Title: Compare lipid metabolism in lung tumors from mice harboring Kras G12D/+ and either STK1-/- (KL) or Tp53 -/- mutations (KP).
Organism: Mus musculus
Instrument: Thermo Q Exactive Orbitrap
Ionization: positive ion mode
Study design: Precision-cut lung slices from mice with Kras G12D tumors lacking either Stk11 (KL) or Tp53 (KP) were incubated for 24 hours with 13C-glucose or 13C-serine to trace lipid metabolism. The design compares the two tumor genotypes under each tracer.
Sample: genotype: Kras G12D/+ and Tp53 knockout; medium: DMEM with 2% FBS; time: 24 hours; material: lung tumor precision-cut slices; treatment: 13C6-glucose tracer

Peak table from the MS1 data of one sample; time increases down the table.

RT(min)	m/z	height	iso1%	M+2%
16.45	842.768	1.1e6	-	-
16.45	1052.918	1.1e6	47	-
16.45	877.736	7.8e5	-	-
16.46	864.750	1.1e6	-	-
16.46	925.716	6.9e5	-	-
16.46	882.761	6.5e5	-	-
16.47	589.517	1.2e6	38	-
16.48	857.783	9.3e5	-	-
16.48	970.735	7.8e5	-	-
16.50	928.796	2.5e6	73	-
16.50	867.811	1.7e6	62	-
16.51	806.723	1.8e6	-	-
16.51	1780.543	7.7e5	-	-
16.52	747.684	4.2e6	32	10
16.52	809.733	2.2e6	56	-
16.52	993.733	8.0e5	78	-
16.52	960.839	6.8e5	-	-
16.53	601.519	3.9e6	-	-
16.53	1472.042	3.7e6	54	-
16.53	1454.012	3.1e6	101	-
16.53	781.752	1.2e6	-	-
16.53	1009.899	7.6e5	-	-
16.54	777.738	1.2e6	77	106
16.54	979.764	8.6e5	-	-
16.54	865.805	6.3e5	-	-
16.55	1475.994	1.8e6	99	54
16.55	1030.881	1.2e6	-	-
16.55	955.764	9.6e5	-	-
16.55	774.728	9.0e5	-	-
16.55	768.708	5.9e6	53	22
16.55	1471.039	4.8e6	-	-
16.55	602.523	1.7e6	-	-
16.55	927.723	1.4e6	-	-
16.55	775.731	1.1e6	-	-
16.55	791.785	7.2e5	-	-
16.55	784.761	7.1e5	-	-
16.55	782.755	6.4e5	-	-
16.56	783.758	8.2e5	-	-
16.56	807.727	8.2e5	-	-
16.56	785.765	6.9e5	-	-
16.57	977.758	2.6e6	74	-
16.58	776.734	7.5e5	-	-
16.58	1474.048	7.4e5	-	-
16.60	1128.316	3.4e6	110	109
16.60	986.853	1.6e6	-	-
16.62	1132.314	1.6e6	52	27
16.62	931.794	9.5e5	-	-
16.64	529.498	2.6e6	-	-
16.65	546.525	3.4e6	37	-
16.65	967.822	9.1e5	-	-
16.67	530.501	9.6e5	-	-
16.68	809.491	1.5e6	42	-
16.69	1048.834	7.4e5	75	-
16.69	960.805	7.0e5	-	-
16.69	959.746	1.4e6	71	-
16.69	930.791	1.4e6	-	-
16.69	987.857	1.3e6	-	-
16.70	841.802	6.2e6	-	-
16.70	1008.896	1.1e6	-	-
16.70	609.524	6.3e5	-	-
16.71	593.587	1.4e6	46	-
16.71	628.624	1.3e6	50	-
16.71	611.597	1.3e6	37	-
16.71	843.808	1.2e6	-	-
16.72	864.695	2.5e6	-	-
16.72	992.710	9.7e5	-	-
16.73	973.726	3.0e6	-	-
16.73	957.802	9.9e5	-	-
16.73	989.699	8.6e5	-	-
16.73	696.650	8.4e5	46	-
16.73	886.676	7.2e5	-	-
16.74	842.805	4.0e6	-	-
16.75	638.587	8.9e5	46	-
16.75	660.614	8.1e5	-	-
16.75	1002.848	8.1e5	-	-
16.75	865.699	7.9e5	-	-
16.75	661.614	6.8e5	-	-
16.76	680.692	5.1e6	50	22
16.76	863.692	3.8e6	-	-
16.76	725.694	1.5e6	-	-
16.76	934.767	1.1e6	33	-
16.78	856.740	1.6e6	-	-
16.79	834.792	5.7e6	-	-
16.79	885.731	2.2e6	71	-
16.79	726.697	9.4e5	-	-
16.79	1019.788	9.0e5	-	-
16.79	923.791	7.5e5	-	-
16.80	933.764	1.7e6	-	-
16.80	1021.796	1.6e6	-	-
16.80	1503.013	1.2e6	-	-
16.80	885.673	9.7e5	-	-
16.80	815.701	9.2e5	44	-
16.81	648.577	1.4e6	-	-
16.81	643.622	7.5e5	-	-
16.82	830.760	5.4e6	62	-
16.82	835.795	3.0e6	-	-
16.82	1481.031	1.6e6	-	-
16.83	535.509	1.4e6	-	-
16.83	945.732	1.1e6	-	-
16.83	959.804	1.0e6	-	-
16.84	1497.054	2.3e6	95	56
16.84	642.618	1.4e6	-	-
16.84	572.540	7.6e5	-	-
16.85	561.524	7.7e5	-	-
16.86	878.798	2.9e6	-	-
16.86	647.574	2.7e6	-	-
16.86	1480.028	1.9e6	-	-
16.86	900.714	1.7e6	-	-
16.86	900.773	1.5e6	-	-
16.86	627.535	1.4e6	46	-
16.86	882.752	1.1e6	-	-
16.86	1022.800	1.1e6	40	-
16.86	832.767	9.9e5	-	-
16.86	860.752	8.5e5	-	-
16.86	915.683	7.9e5	-	-
16.86	1482.035	7.7e5	72	-
16.87	895.716	4.9e6	58	-
16.87	976.736	3.5e6	60	-
16.87	974.729	2.1e6	45	-
16.87	974.789	1.8e6	17	-
16.87	1018.786	1.3e6	-	-
16.88	918.695	9.6e5	66	-
16.88	993.711	7.6e5	-	-
16.88	656.619	7.1e5	-	-
16.88	858.765	6.6e5	-	-
16.89	1502.010	1.3e6	-	-
16.89	902.720	3.4e6	53	16
16.89	899.711	2.6e6	-	-
16.89	916.808	2.0e6	65	-
16.90	905.800	1.8e6	28	-
16.90	1733.546	8.8e5	43	-
16.90	978.740	8.3e5	32	-
16.90	1738.501	7.9e5	53	-
16.91	522.525	8.7e5	55	-
16.92	692.692	2.0e6	-	-
16.92	1077.930	1.6e6	68	-
16.93	886.786	2.3e6	69	-
16.93	674.681	1.7e6	50	-
16.93	1737.497	1.2e6	-	-
16.93	1731.539	1.1e6	116	-
16.93	857.742	1.1e6	-	-
16.93	857.762	9.9e5	-	-
16.94	904.797	2.9e6	-	-
16.95	577.519	2.3e6	40	-
16.95	693.695	1.1e6	36	-
16.96	575.504	2.2e6	40	-
16.96	1736.494	1.2e6	-	-
16.96	927.724	9.8e5	-	-
16.99	859.749	1.2e6	-	-
17.00	909.732	1.0e6	-	-
17.00	841.727	7.9e5	-	-
17.03	962.902	9.3e5	-	-
17.03	647.503	7.1e5	-	-
17.03	910.736	6.7e5	-	-
17.03	905.779	6.5e6	33	-
17.03	832.740	2.0e6	-	-
17.03	722.666	1.1e6	66	-
17.03	937.808	7.6e5	-	-
17.05	723.606	1.1e6	-	-
17.07	1031.884	9.1e5	42	-
17.09	810.777	7.6e5	-	-
17.10	980.777	7.2e5	-	-
17.10	1009.821	7.0e5	-	-
17.10	910.768	6.3e5	-	-
17.10	805.760	2.5e6	-	-
17.10	833.743	1.2e6	-	-
17.11	835.750	2.2e6	-	-
17.11	1025.837	1.2e6	-	-
17.11	811.780	8.9e5	66	-
17.12	821.734	1.7e6	61	15
17.12	808.770	1.4e6	-	-
17.12	803.692	8.9e5	44	-
17.12	819.727	7.5e5	-	-
17.13	910.787	6.4e6	61	-
17.13	1005.868	5.7e6	-	-
17.13	688.603	4.9e6	53	18
17.13	961.899	2.4e6	-	-
17.13	803.754	2.2e6	-	-
17.13	873.696	2.0e6	-	-
17.13	802.750	1.8e6	-	-
17.13	933.859	1.8e6	-	-
17.13	809.774	1.5e6	-	-
17.13	739.655	1.3e6	-	-
17.13	963.857	1.1e6	-	-
17.13	1447.039	1.0e6	-	-
17.13	1430.012	8.5e5	-	-
17.13	736.646	7.8e5	-	-
17.13	815.794	6.5e5	70	106
17.14	979.773	1.3e6	-	-
17.16	800.744	2.2e6	-	-
17.16	801.747	2.1e6	-	-
17.16	804.757	1.4e6	-	-
17.16	912.794	1.3e6	28	-
17.16	813.788	7.2e5	-	-
17.17	994.786	3.8e6	75	-
17.17	960.896	3.7e6	-	-
17.17	806.761	3.4e6	-	-
17.17	807.766	3.0e6	-	-
17.17	802.689	1.9e6	-	-
17.17	936.806	1.5e6	-	-
